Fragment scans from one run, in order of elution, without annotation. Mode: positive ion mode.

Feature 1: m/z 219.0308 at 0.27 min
peaks <- data.frame(m_z = c(84.959, 88.077, 126.054, 129.005, 131.006, 131.023, 132.067, 143.019, 144.028, 147.015, 149.013, 155.022, 156.066, 156.155, 159.017, 161.027, 173.033, 175.047, 177.027, 178.028, 188.086, 191.039, 195.017, 195.042, 202.070, 202.108, 204.105, 209.054),
  y = c(146, 89, 129, 517, 115, 103, 98, 144, 132, 827, 189, 95, 138, 98, 235, 296, 394, 149, 999, 126, 98, 112, 221, 92, 207, 146, 175, 267))

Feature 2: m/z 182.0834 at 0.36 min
peaks <- data.frame(m_z = c(95.975, 97.969, 98.974, 99.046, 111.091, 113.966, 117.978, 119.048, 123.046, 135.001, 136.051, 136.076, 139.968, 141.960, 147.037, 148.042, 153.014, 155.030, 157.976, 159.953, 159.971, 164.034, 164.078, 165.056, 169.070, 170.050, 177.978, 182.080),
  y = c(79, 380, 97, 76, 71, 218, 71, 66, 194, 66, 76, 760, 84, 472, 152, 131, 76, 68, 123, 212, 768, 94, 71, 364, 79, 89, 155, 999))

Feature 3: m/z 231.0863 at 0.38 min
peaks <- data.frame(m_z = c(83.049, 86.094, 88.077, 100.076, 111.045, 111.068, 130.090, 131.004, 141.958, 143.085, 153.059, 161.046, 165.014, 167.029, 169.065, 171.150, 173.108, 176.031, 179.044, 190.998, 203.957, 212.089, 213.083, 214.076, 229.025, 229.124, 229.162, 231.088),
  y = c(66, 82, 179, 60, 50, 57, 66, 60, 57, 57, 89, 80, 76, 76, 53, 48, 92, 163, 69, 60, 57, 62, 53, 60, 87, 60, 73, 999))

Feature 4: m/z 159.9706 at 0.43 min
peaks <- data.frame(m_z = c(98.974, 100.076, 113.967, 114.060, 125.025, 131.974, 132.049, 136.952, 141.958, 142.091, 158.008, 159.971),
  y = c(115, 96, 214, 73, 61, 459, 65, 65, 256, 69, 107, 999))

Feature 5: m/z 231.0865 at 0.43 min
peaks <- data.frame(m_z = c(86.059, 98.972, 99.108, 100.077, 105.032, 110.024, 117.101, 130.089, 137.030, 141.068, 144.957, 158.014, 158.997, 162.990, 174.991, 176.022, 184.060, 186.996, 188.109, 194.084, 202.126, 203.053, 206.978, 208.977, 214.179, 215.265, 228.216, 231.085),
  y = c(113, 80, 80, 101, 97, 88, 88, 143, 84, 101, 92, 97, 84, 122, 97, 160, 109, 76, 105, 80, 109, 84, 92, 80, 105, 84, 92, 999))

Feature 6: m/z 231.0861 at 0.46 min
peaks <- data.frame(m_z = c(81.034, 100.073, 104.962, 113.967, 117.022, 125.015, 131.059, 134.999, 141.065, 144.961, 147.008, 152.153, 157.075, 162.970, 162.989, 185.012, 188.107, 195.218, 203.016, 207.067, 208.980, 212.050, 213.105, 214.166, 214.913, 215.065, 215.102, 231.084),
  y = c(207, 207, 181, 207, 224, 181, 276, 224, 207, 215, 224, 250, 336, 172, 250, 207, 215, 233, 344, 198, 172, 276, 319, 164, 198, 224, 310, 999))

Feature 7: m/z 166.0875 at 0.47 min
peaks <- data.frame(m_z = c(77.039, 84.959, 120.080, 120.983, 121.007, 125.989, 128.025, 138.012, 140.034, 142.040, 144.001, 145.000, 148.975, 149.060, 162.005),
  y = c(85, 633, 999, 105, 85, 264, 132, 108, 64, 61, 504, 125, 68, 58, 200))

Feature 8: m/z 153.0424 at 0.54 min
peaks <- data.frame(m_z = c(81.007, 110.034, 130.967, 131.005, 134.064, 136.017, 136.042, 137.045, 137.070, 153.042),
  y = c(64, 42, 46, 79, 62, 230, 53, 59, 50, 999))

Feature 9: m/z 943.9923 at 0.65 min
peaks <- data.frame(m_z = c(113.037, 170.997, 185.063, 227.081, 231.075, 272.115, 333.141, 372.037, 407.125, 424.117, 425.040, 443.483, 451.122, 483.174, 489.092, 497.902, 609.171, 632.029, 638.891, 647.931, 682.676, 686.512, 692.041, 699.157, 729.644, 768.571, 854.754, 943.989),
  y = c(46, 55, 44, 59, 50, 67, 69, 44, 42, 40, 52, 71, 67, 57, 61, 82, 42, 42, 46, 46, 42, 63, 57, 78, 69, 44, 46, 999))

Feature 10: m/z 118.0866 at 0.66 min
peaks <- data.frame(m_z = c(90.948, 118.088),
  y = c(119, 999))

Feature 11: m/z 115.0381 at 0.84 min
peaks <- data.frame(m_z = c(87.044, 115.039),
  y = c(54, 999))

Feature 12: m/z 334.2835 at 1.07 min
peaks <- data.frame(m_z = c(95.087, 109.099, 110.076, 112.030, 115.039, 125.095, 132.026, 133.104, 135.120, 136.987, 163.979, 175.146, 176.157, 177.130, 188.044, 188.934, 198.966, 201.122, 205.204, 215.054, 231.137, 261.025, 291.265, 307.146, 315.258, 332.177, 332.257, 334.281),
  y = c(553, 464, 446, 589, 410, 535, 571, 464, 482, 410, 518, 410, 393, 393, 410, 589, 571, 821, 660, 428, 410, 393, 964, 518, 589, 589, 999, 607))

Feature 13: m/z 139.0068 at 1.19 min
peaks <- data.frame(m_z = c(78.982, 96.998, 97.990, 98.975, 107.021, 116.986, 120.029, 121.077, 134.948, 134.993, 139.009),
  y = c(90, 205, 55, 190, 135, 345, 105, 125, 80, 130, 999))

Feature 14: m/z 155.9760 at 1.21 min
peaks <- data.frame(m_z = c(111.985, 114.968, 116.986, 123.023, 124.915, 125.003, 132.962, 139.112, 140.110, 142.957, 150.970, 155.975),
  y = c(599, 416, 350, 433, 183, 350, 483, 250, 483, 400, 682, 999))

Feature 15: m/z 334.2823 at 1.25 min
peaks <- data.frame(m_z = c(81.069, 124.121, 129.085, 135.030, 137.101, 140.070, 146.990, 151.149, 164.003, 167.023, 175.142, 179.180, 227.062, 251.207, 272.043, 275.077, 277.091, 286.204, 287.242, 288.248, 289.250, 305.247, 317.133, 323.089, 332.063, 332.264, 332.769, 334.286),
  y = c(222, 296, 234, 469, 234, 259, 234, 259, 284, 962, 407, 321, 284, 247, 321, 296, 247, 333, 555, 296, 271, 234, 296, 407, 271, 247, 234, 999))

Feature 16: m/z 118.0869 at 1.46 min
peaks <- data.frame(m_z = c(105.534, 118.087),
  y = c(114, 999))

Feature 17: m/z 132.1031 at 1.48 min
peaks <- data.frame(m_z = c(86.097, 87.102, 112.986, 132.104),
  y = c(999, 100, 32, 548))

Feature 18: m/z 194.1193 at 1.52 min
peaks <- data.frame(m_z = c(110.069, 116.987, 118.946, 120.079, 135.045, 141.970, 164.982, 168.108, 192.127, 194.120),
  y = c(68, 126, 71, 65, 416, 120, 120, 59, 99, 999))

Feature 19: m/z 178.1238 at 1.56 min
peaks <- data.frame(m_z = c(81.069, 98.955, 100.112, 101.005, 119.047, 131.002, 143.042, 153.032, 155.972, 158.034, 159.997, 161.083, 163.044, 164.064, 178.125),
  y = c(73, 81, 66, 113, 212, 63, 84, 73, 47, 63, 55, 89, 63, 92, 999))

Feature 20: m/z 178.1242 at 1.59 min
peaks <- data.frame(m_z = c(91.055, 119.048, 121.065, 130.995, 134.997, 149.013, 150.017, 153.983, 155.012, 155.040, 158.037, 161.005, 162.038, 163.079, 167.026, 168.925, 178.125),
  y = c(108, 199, 46, 26, 55, 65, 39, 31, 46, 36, 36, 52, 41, 29, 39, 42, 999))

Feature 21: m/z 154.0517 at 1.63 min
peaks <- data.frame(m_z = c(110.060, 113.963, 130.011, 130.097, 131.977, 132.959, 136.039, 140.038, 146.897, 150.970, 151.041, 152.026, 154.051),
  y = c(88, 75, 97, 144, 75, 216, 53, 119, 91, 75, 88, 103, 999))

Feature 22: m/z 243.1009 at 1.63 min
peaks <- data.frame(m_z = c(81.030, 85.103, 99.045, 102.058, 111.059, 117.051, 124.039, 127.051, 134.073, 138.069, 151.073, 178.047, 179.092, 180.066, 191.090, 191.998, 195.966, 199.120, 200.053, 201.114, 207.128, 219.015, 224.017, 224.124, 225.075, 226.116, 228.051),
  y = c(36, 74, 49, 60, 40, 83, 63, 999, 45, 76, 65, 40, 74, 51, 56, 63, 38, 105, 42, 60, 69, 58, 27, 56, 42, 38, 85))

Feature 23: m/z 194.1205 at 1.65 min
peaks <- data.frame(m_z = c(100.991, 115.987, 124.077, 133.084, 135.045, 136.043, 147.946, 148.994, 150.132, 164.984, 171.036, 173.079, 182.118, 182.974, 187.112, 189.987, 194.119),
  y = c(78, 67, 51, 62, 310, 62, 76, 53, 41, 154, 55, 28, 64, 46, 32, 32, 999))

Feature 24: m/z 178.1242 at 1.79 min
peaks <- data.frame(m_z = c(84.080, 104.053, 115.934, 116.989, 119.052, 127.041, 131.067, 134.999, 139.108, 146.044, 151.133, 158.977, 159.072, 173.934, 178.127),
  y = c(74, 67, 64, 57, 152, 50, 50, 62, 50, 62, 78, 64, 50, 48, 999))

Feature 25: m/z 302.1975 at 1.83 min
peaks <- data.frame(m_z = c(84.081, 86.095, 97.022, 102.090, 123.118, 156.109, 185.092, 185.167, 185.993, 187.111, 189.129, 193.066, 195.062, 204.128, 210.123, 211.057, 213.162, 221.063, 235.129, 239.112, 257.071, 266.085, 285.139, 285.179, 286.133, 287.087, 287.266, 302.198),
  y = c(168, 303, 230, 274, 178, 130, 135, 418, 173, 135, 130, 135, 163, 154, 130, 202, 259, 130, 159, 178, 135, 149, 144, 226, 226, 135, 183, 999))

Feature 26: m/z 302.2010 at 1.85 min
peaks <- data.frame(m_z = c(102.092, 118.090, 130.082, 132.067, 132.103, 150.054, 153.073, 165.185, 168.037, 177.059, 181.134, 184.061, 185.129, 185.166, 199.094, 199.153, 211.205, 213.162, 222.121, 232.101, 240.962, 245.112, 260.060, 271.112, 285.178, 300.170, 300.200, 302.199),
  y = c(528, 129, 133, 138, 129, 209, 133, 133, 240, 120, 120, 120, 146, 231, 142, 124, 151, 360, 182, 120, 133, 142, 142, 182, 320, 124, 164, 999))

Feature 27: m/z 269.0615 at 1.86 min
peaks <- data.frame(m_z = c(120.083, 122.030, 130.083, 131.046, 136.054, 137.097, 138.038, 141.001, 141.070, 148.040, 164.077, 179.036, 182.118, 190.042, 193.033, 212.138, 213.056, 222.088, 223.120, 224.119, 225.071, 232.104, 233.062, 241.132, 245.167, 247.037, 247.156, 252.079),
  y = c(156, 192, 138, 129, 147, 152, 170, 147, 147, 508, 143, 116, 116, 120, 143, 112, 129, 125, 143, 152, 999, 161, 116, 138, 120, 147, 196, 125))

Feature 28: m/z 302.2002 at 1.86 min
peaks <- data.frame(m_z = c(86.095, 95.088, 102.093, 123.115, 128.997, 136.063, 137.046, 143.049, 162.054, 168.115, 172.082, 185.170, 187.111, 191.086, 203.138, 213.165, 217.141, 226.052, 239.180, 240.140, 248.030, 268.083, 270.114, 285.180, 291.079, 300.163, 300.193, 302.198),
  y = c(152, 120, 120, 146, 92, 92, 95, 101, 89, 86, 89, 98, 89, 92, 136, 136, 86, 101, 89, 101, 92, 127, 95, 92, 92, 92, 285, 999))

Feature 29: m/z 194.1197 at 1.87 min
peaks <- data.frame(m_z = c(107.961, 115.042, 120.084, 132.096, 135.046, 136.052, 140.040, 146.973, 148.074, 150.107, 151.947, 154.094, 167.044, 168.997, 170.946, 170.976, 171.983, 173.066, 186.945, 192.131, 194.121),
  y = c(114, 50, 82, 55, 161, 58, 32, 85, 61, 74, 69, 55, 92, 34, 55, 77, 50, 87, 103, 85, 999))

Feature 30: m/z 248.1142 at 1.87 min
peaks <- data.frame(m_z = c(86.100, 114.067, 132.081, 132.104, 136.078, 137.054, 148.031, 149.017, 151.059, 171.055, 173.080, 183.085, 190.049, 195.992, 201.069, 201.109, 202.070, 205.027, 205.111, 211.122, 217.104, 218.103, 227.125, 229.089, 231.139, 246.091, 246.140, 248.114),
  y = c(113, 71, 96, 96, 88, 119, 93, 62, 71, 105, 82, 113, 88, 65, 65, 76, 105, 71, 113, 113, 85, 88, 76, 96, 113, 88, 96, 999))

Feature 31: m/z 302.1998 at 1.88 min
peaks <- data.frame(m_z = c(86.097, 102.092, 113.096, 114.065, 123.088, 124.032, 142.085, 145.097, 146.070, 148.047, 185.166, 186.169, 189.131, 207.107, 211.055, 212.146, 216.057, 221.094, 224.105, 238.091, 274.131, 279.077, 279.141, 283.138, 285.184, 300.100, 300.194, 302.198),
  y = c(203, 453, 87, 187, 91, 94, 91, 87, 94, 119, 194, 353, 87, 87, 106, 103, 94, 94, 119, 106, 103, 106, 91, 156, 219, 162, 87, 999))

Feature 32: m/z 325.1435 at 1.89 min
peaks <- data.frame(m_z = c(84.082, 84.958, 90.055, 112.044, 121.058, 126.074, 130.085, 144.063, 154.046, 156.079, 166.064, 178.084, 185.159, 190.132, 192.117, 196.094, 213.139, 221.175, 221.206, 243.079, 281.180, 282.082, 306.196, 311.293, 323.143, 323.176, 323.201, 325.147),
  y = c(130, 112, 123, 123, 137, 119, 158, 112, 130, 126, 172, 144, 116, 116, 112, 126, 126, 130, 112, 130, 133, 196, 123, 207, 260, 119, 144, 999))

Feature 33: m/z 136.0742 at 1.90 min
peaks <- data.frame(m_z = c(107.047, 117.088, 118.065, 124.051, 136.074),
  y = c(50, 73, 155, 116, 999))

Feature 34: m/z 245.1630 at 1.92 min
peaks <- data.frame(m_z = c(84.961, 85.029, 86.095, 114.067, 120.080, 125.128, 129.068, 130.088, 133.032, 138.053, 139.042, 155.068, 162.101, 186.059, 193.138, 198.059, 199.057, 202.104, 203.126, 214.015, 216.034, 216.106, 223.063, 224.075, 228.072, 229.144, 243.134, 245.164),
  y = c(66, 68, 161, 723, 56, 51, 58, 89, 346, 56, 51, 62, 62, 62, 56, 54, 76, 54, 56, 60, 66, 78, 74, 58, 80, 68, 80, 999))

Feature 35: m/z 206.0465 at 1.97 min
peaks <- data.frame(m_z = c(98.976, 99.044, 125.987, 131.003, 132.043, 132.085, 132.960, 134.095, 136.040, 147.078, 159.136, 160.038, 160.100, 178.055, 179.057, 181.994, 183.040, 188.040, 188.074, 189.053, 189.079, 194.992, 195.019, 196.978, 198.146, 199.946, 200.127, 206.048),
  y = c(45, 73, 42, 33, 64, 50, 58, 34, 33, 41, 28, 83, 84, 333, 55, 20, 50, 39, 117, 26, 22, 36, 45, 22, 31, 41, 23, 999))

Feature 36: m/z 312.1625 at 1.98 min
peaks <- data.frame(m_z = c(84.084, 86.097, 111.117, 114.067, 116.073, 122.106, 132.081, 135.117, 140.072, 145.047, 175.078, 207.126, 243.114, 247.245, 265.059, 265.251, 269.146, 269.183, 270.139, 285.284, 293.082, 294.132, 294.184, 295.156, 296.167, 301.095, 310.136, 312.165),
  y = c(632, 591, 734, 795, 367, 387, 367, 469, 550, 377, 377, 377, 377, 989, 449, 561, 561, 438, 367, 550, 571, 724, 387, 418, 489, 408, 775, 999))

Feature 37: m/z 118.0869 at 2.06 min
peaks <- data.frame(m_z = c(101.056, 118.086),
  y = c(107, 999))

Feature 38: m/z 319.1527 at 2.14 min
peaks <- data.frame(m_z = c(86.094, 121.073, 124.052, 142.085, 159.069, 170.088, 196.100, 204.149, 231.083, 231.131, 233.010, 236.037, 245.189, 246.088, 252.044, 260.113, 269.814, 270.190, 272.170, 277.134, 278.128, 284.115, 288.142, 289.065, 302.119, 317.172, 317.214, 319.155),
  y = c(221, 102, 154, 105, 119, 105, 116, 105, 130, 123, 105, 123, 105, 133, 105, 130, 105, 116, 102, 666, 158, 182, 123, 105, 305, 242, 196, 999))

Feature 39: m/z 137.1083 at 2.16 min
peaks <- data.frame(m_z = c(83.044, 112.016, 115.523, 137.109),
  y = c(94, 122, 50, 999))

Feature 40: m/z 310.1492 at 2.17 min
peaks <- data.frame(m_z = c(96.092, 111.113, 121.101, 135.115, 146.028, 153.132, 163.147, 170.024, 175.112, 177.165, 199.072, 208.115, 217.110, 223.070, 225.115, 245.228, 247.240, 260.054, 263.241, 264.019, 264.243, 265.251, 277.165, 292.102, 295.158, 305.183, 308.204, 310.150),
  y = c(33, 61, 33, 44, 232, 51, 47, 31, 48, 29, 32, 33, 31, 29, 31, 59, 78, 30, 47, 37, 39, 34, 30, 34, 31, 29, 58, 999))

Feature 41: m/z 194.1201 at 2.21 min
peaks <- data.frame(m_z = c(76.020, 108.046, 128.074, 135.044, 147.062, 148.991, 153.052, 153.975, 156.031, 162.961, 164.985, 165.043, 173.986, 194.119),
  y = c(82, 92, 69, 87, 96, 105, 101, 124, 128, 78, 206, 60, 101, 999))

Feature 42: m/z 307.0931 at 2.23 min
peaks <- data.frame(m_z = c(114.101, 125.071, 130.068, 133.103, 157.075, 158.061, 175.089, 180.104, 188.111, 195.061, 220.104, 225.066, 245.236, 246.054, 249.078, 251.078, 259.086, 261.026, 261.084, 263.203, 270.174, 271.175, 285.156, 292.125, 305.106, 305.135, 305.174, 307.092),
  y = c(315, 358, 515, 589, 579, 978, 999, 337, 389, 347, 347, 315, 799, 410, 347, 337, 315, 326, 431, 379, 400, 315, 589, 347, 347, 579, 536, 673))

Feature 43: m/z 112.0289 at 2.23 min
peaks <- data.frame(m_z = c(88.005, 88.022, 98.012, 99.027, 100.013, 103.024, 108.024, 109.016, 112.028),
  y = c(124, 119, 183, 220, 124, 115, 147, 64, 999))

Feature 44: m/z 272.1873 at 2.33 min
peaks <- data.frame(m_z = c(88.037, 88.076, 105.072, 123.077, 125.089, 127.037, 128.073, 156.101, 160.096, 160.120, 168.105, 171.130, 191.083, 199.089, 208.098, 214.143, 220.032, 226.111, 227.148, 231.137, 239.139, 240.124, 242.112, 245.107, 253.116, 256.170, 257.051, 272.187),
  y = c(311, 151, 171, 130, 130, 156, 146, 130, 166, 141, 171, 241, 151, 186, 161, 226, 171, 146, 141, 246, 166, 206, 156, 166, 146, 301, 191, 999))

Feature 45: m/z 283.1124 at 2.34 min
peaks <- data.frame(m_z = c(97.103, 98.056, 105.068, 116.067, 118.070, 122.106, 123.078, 134.069, 145.063, 146.060, 159.009, 173.938, 188.071, 194.070, 208.072, 218.084, 222.059, 226.061, 237.121, 243.153, 245.220, 257.247, 259.145, 262.082, 267.115, 268.117, 281.154, 283.111),
  y = c(131, 112, 149, 112, 126, 159, 187, 131, 107, 154, 107, 163, 518, 149, 112, 121, 135, 173, 126, 173, 117, 131, 205, 163, 112, 112, 224, 999))

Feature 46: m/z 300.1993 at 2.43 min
peaks <- data.frame(m_z = c(86.053, 89.061, 117.071, 123.084, 123.115, 125.031, 130.086, 143.097, 156.139, 159.097, 159.139, 174.058, 174.986, 178.022, 185.066, 192.143, 193.142, 194.133, 202.111, 216.126, 250.154, 251.195, 255.101, 257.037, 265.007, 266.035, 297.163, 300.202),
  y = c(94, 91, 88, 100, 180, 94, 152, 231, 100, 94, 131, 149, 91, 107, 116, 97, 338, 104, 100, 213, 219, 137, 94, 97, 104, 262, 110, 999))

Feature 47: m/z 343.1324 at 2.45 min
peaks <- data.frame(m_z = c(86.056, 86.094, 116.070, 127.045, 127.082, 127.133, 132.104, 135.035, 143.095, 175.118, 186.079, 188.077, 199.083, 221.129, 227.196, 237.095, 265.170, 279.110, 282.192, 283.273, 287.189, 325.124, 335.697, 341.098, 341.136, 341.167, 341.203, 343.130),
  y = c(78, 119, 155, 72, 63, 63, 68, 78, 72, 104, 80, 85, 85, 70, 78, 66, 80, 106, 74, 68, 70, 76, 70, 85, 68, 70, 112, 999))

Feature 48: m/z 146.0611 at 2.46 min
peaks <- data.frame(m_z = c(122.020, 127.041, 128.050, 144.060, 146.062),
  y = c(85, 21, 301, 41, 999))

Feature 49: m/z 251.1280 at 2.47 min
peaks <- data.frame(m_z = c(84.082, 86.096, 117.072, 121.013, 130.089, 131.945, 134.050, 137.084, 138.063, 138.132, 147.111, 164.043, 174.142, 175.148, 178.067, 184.006, 188.077, 205.042, 209.037, 211.134, 215.986, 232.147, 234.960, 239.115, 240.131, 248.129, 249.138, 251.126),
  y = c(66, 85, 75, 151, 79, 60, 60, 79, 94, 57, 79, 63, 66, 75, 113, 88, 91, 63, 60, 82, 148, 116, 94, 107, 85, 101, 75, 999))

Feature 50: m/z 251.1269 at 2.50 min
peaks <- data.frame(m_z = c(102.092, 104.108, 107.052, 109.101, 112.012, 130.064, 137.105, 141.092, 146.063, 151.090, 159.080, 159.121, 164.792, 182.035, 185.133, 201.886, 202.086, 202.115, 205.093, 208.125, 208.156, 210.052, 217.105, 221.899, 232.119, 234.157, 245.039, 251.128),
  y = c(124, 153, 242, 114, 139, 119, 153, 158, 94, 109, 99, 129, 208, 153, 104, 134, 114, 99, 153, 158, 237, 139, 99, 124, 223, 158, 114, 999))

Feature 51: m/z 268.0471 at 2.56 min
peaks <- data.frame(m_z = c(92.054, 94.060, 120.084, 130.048, 133.106, 138.018, 138.039, 144.093, 146.063, 149.042, 161.024, 175.149, 183.052, 185.071, 187.040, 211.047, 214.132, 215.078, 224.055, 225.050, 227.072, 234.052, 235.177, 246.051, 247.050, 253.194, 255.059, 263.919),
  y = c(127, 121, 141, 121, 111, 134, 640, 111, 104, 134, 124, 211, 111, 121, 124, 151, 117, 117, 114, 114, 114, 111, 137, 999, 198, 107, 449, 114))

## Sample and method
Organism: Mus musculus
Acquired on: maXis
Time: 6 months
Material: feces
Antibiotics: none
Genotype: Cd8a knockout
Extract: ethanol-water (9:1)
Health: obese, CD8KO
Method: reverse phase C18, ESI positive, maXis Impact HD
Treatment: normal chow diet
Strain: C57Bl/6
Project: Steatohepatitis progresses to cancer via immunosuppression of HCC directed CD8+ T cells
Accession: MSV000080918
